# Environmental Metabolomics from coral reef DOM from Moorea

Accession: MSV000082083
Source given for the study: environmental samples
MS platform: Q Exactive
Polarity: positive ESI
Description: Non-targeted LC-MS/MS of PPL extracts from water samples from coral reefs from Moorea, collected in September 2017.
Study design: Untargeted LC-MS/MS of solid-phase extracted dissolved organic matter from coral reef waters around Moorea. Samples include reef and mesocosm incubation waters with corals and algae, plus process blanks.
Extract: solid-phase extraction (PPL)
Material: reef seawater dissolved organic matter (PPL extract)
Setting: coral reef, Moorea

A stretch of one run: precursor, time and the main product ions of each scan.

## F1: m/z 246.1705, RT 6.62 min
81.070 2
91.054 6
93.070 5
95.086 6
97.065 4
102.055 1
109.065 1
109.101 37
110.097 1
111.081 2
111.117 4
119.086 8
125.096 1
126.128 1
127.112 3
136.112 6
137.096 12
139.076 2
154.123 100
155.107 3
172.134 10
173.118 4
179.107 3
186.091 1
197.118 5
211.133 2
228.160 27
229.144 16
246.170 47

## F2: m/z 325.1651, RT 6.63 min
81.070 60
93.070 44
95.086 43
105.070 40
107.086 46
109.065 60
119.086 51
121.065 42
121.102 42
127.076 96
133.102 38
139.076 40
145.102 47
149.096 51
159.081 41
159.117 46
161.097 42
173.097 62
177.092 46
187.112 71
201.128 42
205.086 42
205.122 57
215.107 65
219.103 40
219.138 37
229.123 77
233.117 85
247.133 100
257.119 43
261.149 61
275.129 84
289.145 60
293.140 48
307.155 82
325.166 78

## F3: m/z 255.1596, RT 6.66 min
79.055 35
81.070 26
83.049 15
91.054 14
93.070 61
95.049 9
95.086 15
97.065 22
97.101 16
105.070 11
107.086 63
109.065 12
109.101 11
117.070 10
119.086 17
121.065 12
121.101 28
131.086 10
133.102 14
135.081 30
135.117 100
137.097 12
145.102 24
149.097 17
163.076 23
163.112 24
177.091 22
181.086 17
181.122 23
191.107 10
195.102 27
205.123 9
223.097 20
237.112 11
237.148 10
255.160 39

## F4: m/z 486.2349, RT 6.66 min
83.049 41
85.065 34
93.070 31
95.049 37
99.044 31
107.086 34
109.065 46
115.076 62
117.055 100
121.101 32
127.076 31
133.101 41
135.081 39
141.091 32
147.081 33
149.096 36
151.076 34
165.092 31
189.091 33
295.132 31
313.143 34
327.159 34
355.155 40
359.150 52
373.166 48
377.161 34
391.139 41
391.184 44
401.158 44
405.192 34
415.174 38
419.175 64
433.186 70
437.183 36
447.349 50
451.203 78

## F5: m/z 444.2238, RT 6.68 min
107.086 45
109.065 51
117.055 62
135.081 46
157.102 44
173.097 44
187.112 42
201.092 45
229.123 55
257.082 42
257.117 64
261.112 42
271.134 55
285.149 48
289.145 42
299.128 58
303.123 56
303.160 45
307.118 44
313.144 44
317.139 69
331.118 42
331.155 83
335.149 49
349.134 71
349.165 87
359.150 90
363.143 53
367.177 48
377.120 51
377.162 100
391.175 67
395.124 53
395.177 77
409.148 67
409.194 85

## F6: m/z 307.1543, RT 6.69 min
81.070 41
83.049 95
93.070 42
95.086 44
99.044 33
105.070 36
107.086 52
109.065 47
109.102 46
119.086 48
121.101 36
123.081 37
125.096 46
133.101 37
135.081 32
145.102 63
149.097 33
151.076 54
151.112 76
157.102 33
159.117 45
161.097 32
171.117 31
173.097 38
187.112 62
201.128 37
215.107 31
229.123 48
233.117 32
243.139 31
247.133 49
261.149 38
271.170 35
289.144 47
289.180 64
307.154 100

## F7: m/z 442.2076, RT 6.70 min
95.049 39
101.060 57
123.081 35
157.101 39
199.112 36
227.107 42
241.124 35
259.134 44
269.118 44
283.133 49
287.128 65
297.113 39
301.144 54
305.139 36
311.128 44
315.123 49
315.160 38
319.154 35
329.139 69
329.176 44
333.134 48
333.171 39
343.155 40
347.150 85
357.133 44
361.165 77
365.160 59
375.142 76
375.186 36
379.177 64
389.155 68
389.205 40
393.154 77
407.166 100
407.210 49
425.180 61

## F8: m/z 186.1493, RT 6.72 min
79.055 4
81.070 100
83.050 1
83.086 5
85.065 29
91.054 12
93.070 3
95.086 3
97.101 3
105.070 4
107.086 6
109.065 1
109.101 13
121.101 1
123.117 34
127.076 1
133.101 29
138.081 2
151.112 19
168.139 1
169.123 12
186.149 5

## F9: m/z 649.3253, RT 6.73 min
89.060 4
95.049 2
99.045 2
100.048 1
105.070 1
107.086 1
109.065 1
121.065 1
136.077 1
164.071 1
218.143 1
231.150 24
245.129 34
245.153 1
246.136 6
255.113 1
257.129 7
259.145 28
271.146 2
285.126 3
286.133 3
289.156 5
304.180 4
315.134 4
315.170 1
317.149 8
318.158 10
319.165 2
329.151 1
332.174 5
408.193 13
440.219 73
447.352 1
528.271 5
617.292 4
649.326 100

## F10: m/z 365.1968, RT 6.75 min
81.070 30
93.070 29
95.050 32
95.086 36
105.070 36
107.086 34
109.065 38
119.086 44
133.101 32
135.081 32
145.102 31
147.081 30
157.101 42
159.118 32
161.060 33
161.096 29
171.117 36
173.097 31
185.133 28
187.112 34
199.112 39
213.128 38
227.108 31
241.123 35
245.116 33
255.138 30
259.133 38
269.118 32
287.129 49
287.165 29
301.144 39
301.181 31
329.176 45
347.149 40
347.186 51
365.196 100

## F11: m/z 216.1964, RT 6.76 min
79.055 5
81.070 32
83.049 3
83.086 51
85.065 6
85.101 4
86.060 4
93.070 16
95.086 21
97.065 17
97.101 38
99.081 3
100.076 7
101.060 3
107.086 33
109.101 10
111.081 17
111.117 4
114.092 6
115.076 4
121.101 27
123.117 8
125.096 16
128.107 4
129.091 4
135.117 10
137.133 2
139.112 8
139.148 4
142.123 3
156.175 2
163.148 100
181.159 49
198.186 22
199.170 4
216.197 10

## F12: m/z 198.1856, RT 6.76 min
79.055 4
81.070 37
83.049 8
83.086 78
85.065 4
86.060 13
93.070 19
95.086 28
97.065 25
97.101 56
99.081 4
100.076 26
107.086 37
109.101 20
110.105 4
111.081 25
114.092 21
120.089 10
121.101 27
123.117 12
124.076 14
125.097 11
128.107 14
135.117 13
138.055 9
138.091 7
138.100 11
139.112 9
139.148 4
142.123 5
156.175 7
163.149 100
180.048 23
180.111 15
181.159 57
198.186 95

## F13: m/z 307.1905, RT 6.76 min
81.070 26
83.049 33
85.065 27
95.086 31
99.081 30
107.086 36
109.065 26
109.102 29
119.086 41
121.101 27
123.081 31
133.101 36
135.081 30
145.101 37
151.076 46
157.102 26
159.081 32
159.117 51
161.097 28
171.117 28
173.097 34
173.133 30
185.132 32
187.112 47
189.128 27
201.128 36
215.107 36
229.123 41
233.117 27
243.138 30
247.133 26
261.149 26
271.170 44
289.144 46
289.180 66
307.191 100

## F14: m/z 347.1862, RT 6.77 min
81.070 22
95.050 22
107.086 31
111.044 27
119.086 33
121.065 24
123.081 25
131.086 22
133.102 25
135.081 25
145.101 29
157.102 28
159.117 26
161.097 23
171.117 31
173.097 27
175.112 22
187.113 22
197.133 22
199.112 24
201.128 23
213.127 24
227.105 24
241.123 28
241.159 23
255.137 27
269.155 30
283.170 45
287.132 22
301.145 24
301.180 31
311.165 48
315.168 22
329.140 25
329.175 67
347.186 100

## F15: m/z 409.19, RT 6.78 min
81.070 41
95.086 47
105.070 42
107.086 45
109.065 38
118.123 42
119.086 48
123.081 38
135.081 45
145.102 53
151.076 48
157.102 52
171.116 41
173.096 41
177.092 48
183.117 40
203.107 40
211.112 45
215.108 52
225.128 44
229.123 38
239.108 40
243.138 52
253.123 46
257.155 39
271.134 44
285.149 50
299.129 44
313.144 71
327.161 38
331.155 60
345.171 44
359.151 40
373.166 42
391.176 64
409.194 100

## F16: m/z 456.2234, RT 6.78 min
107.086 42
119.086 39
147.081 37
187.112 40
203.108 38
215.108 44
241.123 47
255.138 41
257.118 39
273.146 40
283.133 45
287.129 51
297.117 40
297.148 42
301.144 45
315.123 56
315.160 51
325.144 45
329.139 56
333.134 41
343.155 77
347.149 46
357.171 47
361.128 39
361.165 99
371.149 57
375.182 73
379.178 38
389.161 90
393.193 39
403.176 73
407.132 42
407.178 60
421.146 47
421.191 100
447.347 48

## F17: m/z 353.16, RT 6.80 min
81.070 32
93.070 33
95.049 42
95.086 36
107.086 38
109.065 32
119.086 35
123.081 36
133.101 34
135.081 35
145.102 35
159.117 43
161.097 34
162.055 63
171.117 32
173.097 49
187.112 42
201.091 41
201.128 37
215.107 57
222.077 41
229.123 52
233.118 33
243.102 37
243.138 39
247.134 35
257.118 46
257.154 36
275.128 66
289.145 36
303.123 39
317.176 34
317.233 73
335.150 46
335.187 34
353.159 100

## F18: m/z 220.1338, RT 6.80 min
79.055 1
84.045 1
103.055 1
105.070 100
122.097 8
136.076 3
146.105 1
160.111 3
178.123 1
188.107 66
192.103 1
202.122 3
220.133 31

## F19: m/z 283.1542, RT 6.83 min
81.070 45
95.086 46
105.070 37
107.086 83
109.065 51
111.081 38
113.060 60
119.086 45
121.101 37
123.081 42
125.096 35
135.081 44
145.102 47
149.097 48
159.117 49
161.097 39
163.076 47
163.112 54
173.096 38
177.091 51
177.128 36
181.087 93
181.122 44
187.112 47
191.070 39
191.107 54
205.087 42
205.123 93
207.102 37
219.138 43
223.133 100
233.118 50
247.132 39
251.128 50
265.144 95
283.153 79

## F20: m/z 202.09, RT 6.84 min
79.054 1
81.070 4
83.086 4
84.045 1
84.081 10
86.006 3
86.097 3
86.990 43
93.070 1
95.085 1
97.065 1
97.101 7
100.112 3
105.070 1
107.086 6
114.055 1
119.016 100
125.096 24
128.107 7
135.081 6
142.069 15
142.123 3
152.107 3
153.091 6
167.107 1
170.118 28
174.092 1
185.117 1
202.090 84

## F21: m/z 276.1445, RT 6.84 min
87.044 26
141.164 1
155.071 100
173.081 22
191.092 2
241.108 11
259.118 45
276.144 12

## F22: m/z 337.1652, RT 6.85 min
81.070 34
93.070 33
95.086 38
105.070 28
107.086 33
109.065 36
119.086 33
121.101 29
123.081 30
133.101 34
135.081 29
145.102 38
157.102 41
159.117 32
161.097 34
171.117 41
173.133 28
185.133 30
187.112 29
189.091 28
199.113 36
213.128 35
217.123 35
227.108 29
231.102 32
231.138 48
245.117 29
245.155 28
259.134 58
273.149 55
291.160 43
301.144 36
305.139 33
319.154 72
319.191 32
337.164 100

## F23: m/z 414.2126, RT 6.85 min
95.049 31
95.086 50
119.086 33
123.081 35
133.101 32
145.102 36
147.081 33
157.102 34
171.117 31
207.102 43
229.123 32
231.102 33
241.124 43
245.118 36
255.139 35
259.097 30
259.134 50
269.118 34
273.149 51
283.134 36
287.129 52
287.164 32
301.144 86
305.138 40
315.159 44
319.118 35
319.155 80
329.138 54
333.170 68
337.165 31
347.149 97
351.182 39
361.165 66
365.161 77
379.175 100
397.191 60

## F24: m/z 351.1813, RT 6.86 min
93.070 31
95.049 29
107.086 34
109.065 40
119.086 32
123.081 28
133.101 31
135.081 29
145.101 30
157.102 40
159.117 33
161.096 29
171.117 40
175.112 28
185.097 29
185.133 31
187.112 34
199.112 37
203.107 31
210.113 57
213.092 34
213.128 39
227.107 29
231.103 29
245.116 30
245.153 29
255.138 30
273.149 36
287.129 33
287.165 33
291.160 29
301.144 30
305.139 28
315.159 38
333.171 52
351.181 100

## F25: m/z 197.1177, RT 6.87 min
75.044 4
79.055 14
81.070 7
91.054 18
93.070 15
95.049 9
95.086 13
97.065 4
103.054 3
105.070 100
107.049 7
107.086 10
109.065 14
109.101 14
111.081 2
115.055 4
119.086 24
121.065 6
121.101 3
123.044 3
123.081 26
133.065 66
133.101 6
135.081 4
135.117 6
137.060 12
137.096 56
139.076 2
147.081 8
151.076 4
151.112 5
161.097 6
165.043 4
165.091 60
179.107 16
197.117 32

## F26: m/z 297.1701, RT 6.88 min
81.070 34
85.065 30
93.070 28
95.086 28
97.065 26
105.070 34
107.086 38
109.065 28
119.086 47
121.101 41
123.081 29
131.086 29
133.101 34
135.081 27
145.101 43
149.097 36
159.081 42
159.117 37
161.097 28
163.076 29
163.112 31
173.096 41
177.091 44
177.128 32
187.112 33
191.107 44
201.128 27
205.087 42
205.123 48
219.103 50
219.138 33
223.133 100
233.118 30
237.111 34
247.134 35
279.159 33

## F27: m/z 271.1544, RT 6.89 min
81.070 21
83.049 19
85.065 16
93.070 20
95.086 16
97.065 14
99.044 18
105.070 19
107.086 23
109.065 22
111.081 50
119.086 18
123.081 18
125.060 13
133.065 15
133.101 29
137.060 31
141.091 13
147.117 22
151.076 21
151.112 20
157.102 14
161.097 26
165.092 23
165.128 33
169.086 99
175.112 38
179.071 23
179.107 46
193.087 17
193.123 74
203.107 35
211.132 28
221.118 100
239.129 22
253.143 69

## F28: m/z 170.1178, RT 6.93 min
86.060 1
86.097 100
128.071 1
128.107 43
170.118 13

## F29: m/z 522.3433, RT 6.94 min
79.055 1
81.034 1
81.070 2
82.065 1
91.055 2
93.070 4
95.049 2
95.086 1
97.065 1
99.044 1
105.070 2
107.086 2
109.065 2
110.097 45
119.086 1
121.065 1
121.101 2
123.081 1
133.065 1
133.102 2
135.081 2
145.102 1
147.080 1
149.097 1
151.076 2
161.097 1
165.091 1
181.087 1
191.107 1
213.092 1
416.316 6
434.327 14
447.350 2
486.323 5
504.334 17
522.344 100

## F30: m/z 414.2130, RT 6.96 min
83.049 39
95.049 35
107.086 31
119.086 32
133.102 39
165.092 34
183.102 40
199.113 32
204.175 89
213.127 31
241.124 37
245.118 34
255.139 38
259.133 39
269.117 31
273.149 48
283.133 34
287.128 49
287.164 40
301.143 74
305.138 37
315.159 40
319.118 38
319.154 90
329.139 56
329.176 32
333.134 32
333.170 67
337.165 33
347.149 89
347.187 35
351.181 40
361.165 58
365.161 80
379.177 100
397.189 46

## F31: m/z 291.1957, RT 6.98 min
81.070 28
85.065 27
93.070 24
95.086 35
105.070 28
107.086 33
109.101 20
119.086 100
121.101 34
131.086 23
133.101 20
135.081 25
143.086 25
145.101 41
157.101 52
159.117 26
161.096 21
171.117 53
173.096 21
175.112 18
185.096 19
185.133 37
187.112 20
187.148 28
197.133 29
213.128 22
215.143 19
227.180 26
231.099 19
231.137 28
245.127 31
245.154 21
255.174 29
273.150 25
273.185 58
291.196 88

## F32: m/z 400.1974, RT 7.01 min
93.070 36
95.086 33
99.044 36
105.070 30
119.086 31
123.081 38
145.101 39
199.112 34
203.107 30
217.123 32
227.108 33
241.123 33
245.117 53
259.133 64
273.114 49
273.145 38
277.144 43
287.129 65
287.164 43
291.122 39
305.138 93
308.132 38
315.123 40
315.159 38
319.154 70
319.192 33
323.149 42
333.133 79
333.170 48
337.165 55
347.149 52
347.186 55
351.144 99
365.160 100
365.198 43
383.168 60

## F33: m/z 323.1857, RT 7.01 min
81.070 17
93.070 17
107.086 20
109.065 17
119.086 21
121.065 15
133.101 17
135.081 15
143.086 15
145.101 15
157.101 21
159.117 15
161.096 15
163.075 18
171.117 18
175.112 15
191.070 18
203.107 20
207.102 22
209.081 100
213.128 15
217.123 21
231.102 16
231.138 17
245.118 21
245.154 21
247.133 36
249.112 32
259.133 15
263.128 14
265.143 27
273.149 15
291.123 15
305.138 15
305.175 22
323.185 74

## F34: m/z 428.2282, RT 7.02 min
109.065 43
135.081 40
145.101 40
159.117 40
161.096 44
227.108 49
231.102 39
241.123 46
245.117 43
255.139 40
269.151 41
273.115 47
283.133 45
287.128 43
291.123 43
297.149 49
301.143 62
305.138 39
315.123 50
315.159 77
319.154 45
329.176 45
333.140 58
333.166 65
343.154 72
347.149 49
347.186 67
361.128 63
361.165 92
365.160 41
375.181 91
379.135 57
379.181 67
393.146 86
393.198 100
411.158 49

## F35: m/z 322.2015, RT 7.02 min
93.070 2
95.086 2
105.037 6
107.085 2
109.065 2
111.080 2
112.112 2
113.060 2
115.075 3
117.070 6
119.086 2
121.065 16
121.101 2
122.064 3
124.076 8
131.085 2
138.091 4
154.123 3
173.133 6
178.123 2
192.139 3
208.134 2
212.070 2
220.134 6
222.149 2
238.144 3
244.098 2
258.185 12
286.180 5
287.130 2
290.139 2
304.160 2
304.191 28
305.138 2
305.175 2
322.202 100

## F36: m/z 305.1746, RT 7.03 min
81.070 21
93.070 34
95.086 30
105.070 39
107.086 69
109.065 73
109.101 40
111.080 24
115.076 22
119.086 39
121.101 23
123.081 32
131.086 25
135.081 89
137.096 56
143.086 40
145.101 31
157.101 86
159.117 58
171.117 40
175.112 21
181.101 22
183.117 100
185.133 27
197.133 43
199.112 23
199.148 72
201.128 62
223.149 39
227.144 22
241.159 70
245.154 30
259.169 37
269.154 21
287.164 38
305.175 54

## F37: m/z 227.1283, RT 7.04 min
79.054 4
81.070 4
83.049 2
91.054 3
93.070 11
95.049 2
95.086 6
99.044 2
100.112 3
105.070 6
107.086 9
109.065 3
109.101 3
111.044 36
111.080 2
121.065 2
121.101 26
123.080 3
123.117 4
125.060 3
127.039 3
131.086 25
133.101 15
135.081 5
139.076 2
139.112 5
149.096 100
151.076 3
151.112 73
167.071 2
167.107 44
177.091 52
195.102 78
209.117 2
213.112 54
227.127 3

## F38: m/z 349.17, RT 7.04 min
93.070 3
95.086 3
105.070 3
107.086 3
109.065 3
119.086 3
133.101 3
138.091 3
145.101 4
157.101 4
161.097 3
171.117 3
183.117 3
187.112 3
211.113 3
212.107 4
225.128 3
229.098 3
229.134 7
240.102 3
243.113 4
243.139 3
257.129 100
257.151 4
271.133 5
271.170 3
285.124 93
285.147 4
285.187 3
289.145 3
303.159 4
313.143 3
313.180 3
317.150 47
331.154 5
331.191 5

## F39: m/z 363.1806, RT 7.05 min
81.070 14
93.070 14
95.086 17
105.070 14
107.086 17
109.065 15
119.086 23
121.101 13
125.060 13
130.087 42
133.101 15
135.081 13
157.102 15
159.081 13
159.117 15
161.097 15
171.117 17
183.117 16
187.112 13
197.096 13
225.128 16
229.123 13
239.144 18
243.138 16
257.154 15
271.169 15
275.103 17
281.154 14
285.149 23
299.165 28
303.160 16
317.176 22
327.159 15
331.115 22
345.170 36
363.180 100

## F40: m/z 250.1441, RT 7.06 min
79.055 1
81.070 1
91.055 1
94.065 2
95.086 2
97.065 16
105.070 5
107.086 1
119.086 1
132.081 1
133.102 1
134.061 1
134.096 8
137.133 1
145.102 1
148.112 2
154.087 1
161.084 1
161.133 1
162.091 10
162.128 7
172.112 4
176.106 2
179.143 1
190.086 1
190.123 37
191.131 6
196.171 1
197.110 1
204.140 1
215.120 1
218.081 1
218.117 1
232.133 1
232.145 3
250.143 100
